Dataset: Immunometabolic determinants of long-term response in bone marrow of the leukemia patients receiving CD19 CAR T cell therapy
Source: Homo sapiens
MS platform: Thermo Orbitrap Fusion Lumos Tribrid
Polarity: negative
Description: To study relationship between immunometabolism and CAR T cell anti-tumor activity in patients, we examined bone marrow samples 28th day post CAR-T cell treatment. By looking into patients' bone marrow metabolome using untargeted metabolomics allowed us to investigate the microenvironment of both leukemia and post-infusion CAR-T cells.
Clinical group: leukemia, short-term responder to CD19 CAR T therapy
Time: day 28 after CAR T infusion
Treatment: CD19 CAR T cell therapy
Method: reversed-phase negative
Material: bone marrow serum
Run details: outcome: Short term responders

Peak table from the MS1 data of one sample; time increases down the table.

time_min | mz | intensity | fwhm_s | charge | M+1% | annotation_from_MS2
6.71 | 485.2242 | 1.4e6 | 3 | 1 | 25 | C20H37O13-
6.74 | 350.1511 | 1.9e6 | 2 | 1 | 22 |
6.75 | 653.2671 | 1.2e7 | 2 | 2 | 67 |
6.75 | 862.3953 | 3.3e6 | 2 | 1 | 48 |
6.75 | 664.2579 | 1.5e6 | 2 | 2 | 62 |
6.80 | 470.0876 | 1.5e7 | 2 | 1 | 21 | C18H20N3O10S-
6.86 | 495.2237 | 3.7e6 | 3 | 1 | 27 | C25H35O10-
6.86 | 173.0820 | 1.7e6 | 3 | 1 | 9 | C8H13O4-
6.93 | 165.0557 | 3.7e6 | 3 | 1 | 10 |
6.95 | 482.1018 | 2.2e6 | 2 | 1 | 21 |
6.95 | 212.0022 | 1.9e6 | 3 | 1 | 10 | C8H6NO4S-
6.97 | 344.1075 | 1.4e6 | 2 | 1 | 17 |
6.98 | 325.0964 | 2.0e6 | 3 | 1 | 16 | C12H21O8S-
7.04 | 661.2540 | 2.6e7 | 3 | 2 | 69 |
7.04 | 672.2446 | 3.0e6 | 3 | 2 | 67 |
7.05 | 255.0874 | 2.2e6 | 3 | 1 | 14 | C12H15O6-
7.09 | 204.0665 | 6.3e6 | 4 | 1 | 11 |
7.09 | 310.0505 | 3.9e6 | 2 | 1 | 10 | C12H12N3O5S-
7.10 | 696.7723 | 7.3e7 | 2 | 2 | 73 |
7.10 | 707.7624 | 7.3e6 | 3 | 2 | 77 |
7.10 | 235.9261 | 3.5e6 | 184 | - | - |
7.10 | 1394.5490 | 2.6e6 | 2 | 1 | 70 |
7.10 | 723.2278 | 1.9e6 | 3 | 2 | 104 |
7.10 | 171.0663 | 1.8e6 | 4 | 1 | 10 |
7.10 | 519.1507 | 1.6e6 | 2 | 1 | 31 |
7.12 | 197.0819 | 3.7e6 | 2 | 1 | 10 |
7.16 | 429.1590 | 2.1e6 | 3 | 1 | 23 |
7.16 | 485.1664 | 1.6e6 | 2 | 1 | 25 | C22H29O12-
7.20 | 203.0020 | 2.5e6 | 4 | 1 | 8 | C7H7O5S-
7.22 | 1236.4807 | 1.3e7 | 2 | 1 | 61 |
7.23 | 617.7379 | 9.5e7 | 3 | 2 | 66 |
7.23 | 628.7282 | 1.2e7 | 3 | 2 | 65 |
7.23 | 648.7017 | 3.1e6 | 3 | 2 | 69 |
7.23 | 639.7194 | 2.5e6 | 3 | 2 | 67 |
7.23 | 644.1937 | 2.4e6 | 3 | 2 | 103 |
7.23 | 636.7118 | 1.4e6 | 2 | 2 | 65 |
7.25 | 252.0448 | 7.2e7 | 2 | 1 | 11 | C10H10N3O3S-
7.25 | 156.0125 | 7.2e6 | 2 | 1 | 6 | C6H6NO2S-
7.25 | 527.0792 | 2.7e6 | 2 | 1 | 25 |
7.25 | 174.9561 | 2.2e6 | 59 | - | - | CH3O8S-
7.27 | 347.9966 | 3.6e6 | 3 | 1 | 11 | C10H10N3O7S2-
7.30 | 187.0976 | 3.9e6 | 3 | 1 | 10 | C9H15O4-
7.32 | 339.0755 | 5.4e6 | 3 | 1 | 13 | C12H19O9S-
7.34 | 325.0963 | 1.6e7 | 3 | 1 | 14 | C12H21O8S-
7.37 | 512.1399 | 7.1e6 | 2 | 1 | 23 |
7.38 | 187.0070 | 6.8e7 | 3 | 1 | 8 | C7H7O4S-
7.38 | 504.0520 | 1.6e6 | 3 | 1 | 19 |
7.38 | 107.0502 | 1.6e6 | 3 | 1 | 9 | C7H7O-
7.38 | 294.0552 | 5.1e8 | 3 | 1 | 14 | C12H12N3O4S-
7.38 | 589.1185 | 2.6e7 | 2 | 1 | 29 | C24H25N6O8S2-
7.38 | 198.0230 | 2.4e7 | 2 | 1 | 8 |
7.38 | 611.1005 | 1.3e7 | 2 | 1 | 29 | C24H24N6NaO8S2-
7.38 | 134.0611 | 4.2e6 | 3 | 1 | 11 | C8H8NO-
7.38 | 482.0699 | 3.7e6 | 3 | 1 | 22 |
7.38 | 625.0954 | 3.0e6 | 3 | 1 | 27 | C24H26ClN6O8S2-
7.38 | 884.1809 | 1.9e6 | 2 | 1 | 44 |
7.39 | 541.2656 | 9.1e6 | 3 | 1 | 34 | C27H41O11-
7.39 | 362.0429 | 3.7e6 | 4 | 1 | 14 | C13H13N3NaO6S-
7.39 | 836.3281 | 1.5e6 | 2 | 1 | 41 |
7.48 | 203.0019 | 1.8e6 | 3 | 1 | 8 | C7H7O5S-
7.49 | 339.1085 | 5.5e6 | 2 | 1 | 17 | C16H19O8-
7.51 | 539.2498 | 3.0e6 | 2 | 1 | 29 | C27H39O11-
7.53 | 360.1024 | 2.7e6 | 3 | 1 | 20 | C17H19N3O4S [M-H]-
7.54 | 380.0975 | 8.6e6 | 3 | 1 | 18 |
7.54 | 540.1349 | 1.4e6 | 3 | 1 | 26 |
7.59 | 462.1772 | 4.2e6 | 3 | 1 | 26 | C23H28NO9-
7.62 | 525.2706 | 2.0e6 | 3 | 1 | 30 | C27H41O10-
7.67 | 222.0485 | 1.5e6 | 2 | - | - | C10H6F2N3O-
7.70 | 541.2655 | 3.3e6 | 3 | 1 | 29 | C27H41O11-
7.70 | 201.1132 | 2.3e6 | 3 | 1 | 11 | C10H17O4-
7.72 | 528.1347 | 1.8e6 | 2 | 1 | 26 |
7.74 | 495.0368 | 1.9e6 | 4 | 1 | 22 | C21H17Cl2N2O8-
7.80 | 407.2077 | 7.0e6 | 2 | 1 | 23 | Hydrocortisone, C21H30O5 [M+HCOO]-
7.80 | 331.1916 | 1.8e6 | 2 | 1 | 22 | C20H27O4-
7.83 | 527.2134 | 2.1e6 | 2 | 1 | 24 | C25H35O12-
7.84 | 583.2563 | 6.5e6 | 2 | 1 | 37 |
7.84 | 398.0628 | 4.4e6 | 2 | 1 | 19 | C16H14F2N3O5S-
7.91 | 364.1027 | 1.8e7 | 2 | 1 | 17 |
7.93 | 199.0071 | 1.3e6 | 4 | 1 | 8 |
7.97 | 415.1977 | 5.2e6 | 3 | 1 | 21 | C20H31O9-
8.00 | 525.2705 | 1.8e6 | 2 | 1 | 32 |
8.16 | 565.3018 | 1.7e6 | 4 | 1 | 29 | C30H45O10-
8.19 | 613.3598 | 5.0e6 | 2 | 1 | 38 | C32H53O11-
8.20 | 242.1762 | 8.4e6 | 2 | 1 | 14 | C13H24NO3-
8.24 | 567.3174 | 4.2e6 | 4 | 1 | 32 |
8.26 | 245.0489 | 6.3e6 | 4 | 1 | 11 | C10H13O5S-
8.27 | 279.0071 | 1.9e6 | 5 | 1 | 6 |
8.28 | 624.3396 | 1.7e6 | 5 | 1 | 38 | C32H50NO11-
8.30 | 511.2912 | 1.1e7 | 3 | 1 | 31 | C27H43O9-
8.31 | 464.3019 | 2.2e7 | 2 | 1 | 29 | C26H42NO6-
8.32 | 448.3073 | 1.8e7 | 3 | 1 | 30 |
8.36 | 246.9811 | 4.0e6 | 5 | 1 | 6 |
8.37 | 239.0925 | 4.1e6 | 3 | - | - | C12H15O5-
8.39 | 229.1445 | 4.2e6 | 3 | - | - |
8.39 | 627.3757 | 1.7e6 | 4 | 1 | 37 |
8.40 | 566.3464 | 4.9e6 | 64 | - | - | LPC 18:1, C26H52NO7P [M+HCOO]-
8.41 | 417.2134 | 2.4e6 | 2 | 1 | 22 | C20H33O9-
8.41 | 539.2500 | 2.1e6 | 3 | 1 | 30 | C27H39O11-
8.41 | 241.1446 | 2.0e6 | 2 | - | - |
8.41 | 224.0619 | 1.7e6 | 38 | - | - |
